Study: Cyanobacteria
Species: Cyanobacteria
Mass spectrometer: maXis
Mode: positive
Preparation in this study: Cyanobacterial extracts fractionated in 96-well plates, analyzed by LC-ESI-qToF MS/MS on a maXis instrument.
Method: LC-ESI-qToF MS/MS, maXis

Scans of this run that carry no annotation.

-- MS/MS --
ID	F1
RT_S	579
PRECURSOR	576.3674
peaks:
133.0842 (0.436)
144.0736 (0.573)
217.0793 (0.504)
336.7682 (0.453)
362.9176 (0.666)
402.2867 (0.453)
442.8669 (0.521)
442.9034 (0.496)
543.3782 (0.444)
565.3899 (0.829)
573.3383 (0.581)
573.8447 (0.598)
573.9018 (0.735)
574.4034 (1.000)

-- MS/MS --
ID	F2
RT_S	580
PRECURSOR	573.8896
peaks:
144.0736 (0.315)
158.9632 (0.596)
215.0523 (0.336)
249.1497 (0.308)
320.1656 (0.349)
342.2166 (0.343)
377.2222 (0.356)
380.2894 (0.438)
437.2263 (0.384)
507.3111 (0.329)
565.8913 (1.000)
567.3965 (0.356)
571.3543 (0.315)
573.8976 (0.623)

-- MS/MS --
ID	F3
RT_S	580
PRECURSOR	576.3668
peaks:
120.0858 (0.425)
144.0770 (0.533)
226.9514 (0.566)
247.1997 (0.433)
254.1401 (0.442)
269.1019 (0.400)
307.8980 (0.400)
342.3452 (0.408)
342.7024 (0.500)
442.8697 (0.466)
447.1177 (0.500)
565.3922 (1.000)
566.4034 (0.433)
574.4083 (0.675)

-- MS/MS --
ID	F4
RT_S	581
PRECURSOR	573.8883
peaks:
144.0783 (0.793)
163.1129 (0.879)
178.0905 (0.862)
200.9572 (0.897)
285.1833 (1.000)
311.1995 (0.897)
333.2098 (0.759)
377.2182 (0.724)
440.9329 (0.742)
446.3270 (0.793)
465.2564 (0.707)
491.4319 (0.742)
565.9008 (0.810)
572.3603 (0.724)

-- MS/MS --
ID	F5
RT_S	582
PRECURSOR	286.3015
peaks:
197.1250 (0.565)
207.1421 (0.551)
243.8873 (0.594)
271.2473 (0.768)
284.1860 (0.551)
284.2937 (1.000)
284.3322 (0.580)

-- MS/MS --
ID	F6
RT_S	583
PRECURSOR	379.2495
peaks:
149.0235 (0.847)
175.0996 (0.746)
195.1214 (0.627)
197.0748 (0.831)
198.1097 (0.729)
226.9458 (0.763)
243.9451 (1.000)
251.1164 (0.661)
279.2397 (0.746)
311.1818 (0.695)

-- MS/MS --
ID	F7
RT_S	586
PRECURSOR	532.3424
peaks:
144.0761 (0.311)
226.9454 (0.352)
232.1311 (0.306)
249.7941 (0.270)
305.1496 (0.275)
327.1824 (0.280)
362.9254 (0.280)
460.2310 (0.275)
514.1467 (0.295)
521.3739 (0.580)
521.8663 (0.782)
529.2514 (0.332)
529.8792 (0.907)
530.3716 (1.000)

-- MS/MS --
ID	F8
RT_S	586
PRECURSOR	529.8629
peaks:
175.1078 (0.839)
221.1412 (0.919)
224.1400 (0.903)
225.1660 (0.726)
254.1435 (0.903)
261.1029 (0.726)
336.7647 (0.806)
395.2267 (0.790)
442.3091 (0.887)
459.2842 (0.871)
525.2881 (1.000)
526.8490 (0.742)
527.2886 (0.774)
527.3950 (0.952)

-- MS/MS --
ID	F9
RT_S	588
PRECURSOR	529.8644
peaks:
199.0971 (0.692)
247.1405 (0.468)
265.9630 (0.542)
298.1614 (0.575)
305.1530 (0.479)
329.2361 (0.490)
395.2163 (0.553)
397.2420 (0.468)
461.1796 (0.585)
465.2222 (0.756)
485.2190 (0.521)
519.3931 (0.479)
527.2791 (0.468)
527.3876 (1.000)

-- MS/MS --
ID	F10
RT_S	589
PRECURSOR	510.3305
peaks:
107.0907 (0.371)
134.1198 (0.371)
149.0943 (0.311)
173.0180 (0.311)
210.1172 (0.371)
232.1285 (0.323)
375.2061 (0.299)
476.3096 (0.299)
499.8488 (0.317)
507.3249 (1.000)
507.7995 (0.299)
507.8627 (0.305)
508.3394 (0.521)
508.5808 (0.820)

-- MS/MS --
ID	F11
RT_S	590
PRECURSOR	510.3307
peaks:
135.1033 (0.314)
226.9552 (0.366)
260.0717 (0.343)
342.1843 (0.325)
364.7927 (0.320)
441.2952 (0.407)
499.8494 (0.325)
507.3093 (0.628)
507.3344 (0.616)
507.8028 (0.639)
507.8775 (0.413)
508.3223 (0.820)
508.5350 (0.622)
508.5795 (1.000)

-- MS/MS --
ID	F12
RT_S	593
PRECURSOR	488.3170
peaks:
254.1340 (0.247)
271.1691 (0.194)
307.8634 (0.175)
351.7062 (0.217)
352.9042 (0.182)
415.8820 (0.209)
455.3310 (0.205)
477.3350 (0.468)
477.8460 (0.221)
485.2916 (1.000)
485.4953 (0.190)
485.7847 (0.194)
485.8549 (0.167)
486.2888 (0.327)

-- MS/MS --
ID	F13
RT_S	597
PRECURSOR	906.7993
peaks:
134.9990 (0.392)
156.1813 (0.400)
217.0907 (0.467)
226.9496 (0.975)
305.1385 (0.400)
389.8476 (0.400)
430.9162 (0.692)
440.9576 (0.458)
498.9003 (0.600)
521.2450 (0.450)
702.8572 (0.783)
826.8228 (0.408)
903.5557 (0.575)
904.6891 (1.000)

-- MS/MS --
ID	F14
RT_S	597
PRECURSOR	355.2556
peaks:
117.0135 (0.763)
119.0716 (0.830)
147.1180 (0.915)
185.0372 (0.661)
187.0566 (0.644)
216.9324 (0.644)
283.1805 (1.000)
295.2747 (0.661)
311.8700 (0.729)
331.3058 (0.627)
333.7873 (0.830)
338.9073 (0.830)
349.3054 (0.627)
353.1693 (0.881)

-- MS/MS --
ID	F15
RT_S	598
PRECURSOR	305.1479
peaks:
101.0541 (0.536)
149.1333 (0.488)
186.1139 (0.524)
207.9597 (0.488)
238.8988 (0.622)
292.7200 (0.427)
300.8858 (0.573)
303.1016 (1.000)

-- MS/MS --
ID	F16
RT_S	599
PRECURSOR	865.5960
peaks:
134.0946 (0.450)
226.9530 (1.000)
243.9385 (0.450)
256.9629 (0.333)
320.8643 (0.488)
365.1392 (0.395)
375.9446 (0.434)
430.9188 (0.512)
473.3140 (0.349)
585.7159 (0.380)
592.8388 (0.326)
657.3417 (0.333)
728.8210 (0.504)
862.6808 (0.318)

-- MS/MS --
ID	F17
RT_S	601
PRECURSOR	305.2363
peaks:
130.9971 (0.897)
138.9771 (1.000)
158.9666 (0.857)
212.2396 (0.755)
239.2030 (0.897)
253.0375 (0.755)
303.1108 (0.816)
303.1608 (0.877)
303.1904 (0.918)

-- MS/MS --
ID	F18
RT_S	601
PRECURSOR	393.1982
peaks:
149.0229 (1.000)
195.1243 (0.552)
226.9529 (0.642)
237.2221 (0.612)
257.0894 (0.537)
277.8981 (0.522)
346.7926 (0.537)
349.2575 (0.567)
371.2669 (0.597)
391.2756 (0.612)
391.3206 (0.388)

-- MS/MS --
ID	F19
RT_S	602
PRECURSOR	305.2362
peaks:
158.9666 (0.451)
215.0814 (0.473)
238.9062 (0.440)
246.9965 (0.407)
263.8948 (0.440)
264.1470 (0.495)
286.2666 (0.539)
287.2235 (0.440)
297.6908 (0.495)
302.1397 (0.407)
303.1117 (0.583)
303.1361 (1.000)
303.7224 (0.440)

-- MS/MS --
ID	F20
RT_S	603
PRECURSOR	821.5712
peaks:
161.9841 (0.373)
226.9532 (1.000)
257.1024 (0.398)
265.9679 (0.381)
294.9370 (0.373)
430.9056 (0.585)
495.5569 (0.543)
535.2822 (0.424)
538.6021 (0.381)
686.6053 (0.534)
690.9214 (0.390)
745.7538 (0.381)
817.5081 (0.415)
818.6520 (0.636)

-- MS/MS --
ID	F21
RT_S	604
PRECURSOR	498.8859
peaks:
90.9746 (0.079)
158.9643 (0.157)
178.0323 (0.072)
215.0903 (0.079)
226.9504 (1.000)
285.8057 (0.084)
289.0951 (0.104)
291.9203 (0.094)
362.9205 (0.199)
463.2692 (0.077)
495.5386 (0.097)
496.3518 (0.094)
496.5763 (0.105)
497.3262 (0.094)

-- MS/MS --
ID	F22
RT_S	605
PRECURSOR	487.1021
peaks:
116.0531 (0.205)
117.0514 (0.124)
156.1393 (0.075)
172.1148 (1.000)
173.1186 (0.200)
334.8466 (0.073)
439.1294 (0.219)
440.1344 (0.112)
441.1262 (0.131)
442.1365 (0.138)
479.6812 (0.139)
484.8246 (0.078)
485.2386 (0.109)
485.2931 (0.170)

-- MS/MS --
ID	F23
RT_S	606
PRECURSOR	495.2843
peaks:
135.1219 (0.111)
158.9646 (0.309)
226.9513 (1.000)
240.0966 (0.154)
288.9207 (0.140)
294.9408 (0.248)
326.1720 (0.111)
362.9226 (0.169)
381.7969 (0.140)
421.3745 (0.140)
430.9003 (0.154)
475.3376 (0.106)
482.8246 (0.123)
492.8144 (0.120)

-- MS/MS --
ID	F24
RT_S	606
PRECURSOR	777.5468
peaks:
135.0063 (0.453)
185.1270 (0.424)
226.9495 (1.000)
252.8764 (0.406)
278.9610 (0.538)
305.1714 (0.462)
336.9293 (0.424)
386.2344 (0.434)
393.2927 (0.613)
428.3019 (0.443)
430.9229 (0.471)
456.8288 (0.434)
498.8942 (0.500)
775.4258 (0.462)

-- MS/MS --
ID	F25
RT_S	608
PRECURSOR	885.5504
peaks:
226.9499 (0.053)
410.4706 (0.064)
411.2974 (0.039)
413.2654 (0.349)
413.3141 (0.032)
414.2671 (0.224)
494.5634 (0.041)
495.2987 (1.000)
495.5695 (0.042)
496.3009 (0.319)
497.3004 (0.062)
497.3752 (0.039)
498.9010 (0.044)
815.5431 (0.037)

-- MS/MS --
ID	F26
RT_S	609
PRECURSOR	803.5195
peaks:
158.9641 (0.046)
226.9490 (0.062)
301.1416 (0.104)
302.1414 (0.067)
362.9265 (0.036)
413.2655 (1.000)
414.2665 (0.380)
430.9102 (0.044)
431.2762 (0.044)
733.5456 (0.039)
800.4971 (0.041)
801.4901 (0.043)
801.5397 (0.049)
803.5282 (0.054)

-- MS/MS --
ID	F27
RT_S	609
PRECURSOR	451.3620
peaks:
171.0014 (0.114)
201.0336 (0.096)
228.2281 (0.119)
229.2543 (0.109)
379.1303 (0.139)
381.2972 (0.116)
385.1870 (0.106)
413.2645 (1.000)
414.2665 (0.366)
434.1903 (0.098)
447.8128 (0.114)
448.7692 (0.119)
449.2415 (0.093)
449.3216 (0.098)

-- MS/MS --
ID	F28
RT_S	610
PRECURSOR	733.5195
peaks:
109.0684 (0.485)
165.0145 (0.466)
226.9475 (0.544)
226.9942 (0.553)
275.9315 (0.485)
294.9404 (0.466)
329.2158 (0.495)
362.9217 (0.641)
391.2773 (1.000)
430.9098 (0.534)
451.3697 (0.544)
569.3515 (0.485)
731.4098 (0.563)
731.4498 (0.514)

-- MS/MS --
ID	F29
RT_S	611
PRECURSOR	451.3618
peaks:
133.0802 (0.560)
188.0952 (0.573)
193.1586 (0.573)
238.9108 (0.667)
245.0707 (0.706)
249.9072 (0.560)
259.1131 (0.626)
261.9138 (0.720)
268.8507 (0.560)
385.1711 (0.587)
413.2650 (1.000)
448.2725 (0.653)
449.1950 (0.880)
449.3635 (0.547)

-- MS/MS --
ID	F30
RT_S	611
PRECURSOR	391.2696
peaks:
109.1037 (0.242)
149.0207 (1.000)
201.0250 (0.353)
252.8761 (0.340)
304.6977 (0.229)
323.1027 (0.248)
323.1277 (0.229)
371.2172 (0.275)
389.1038 (0.373)
389.1782 (0.248)
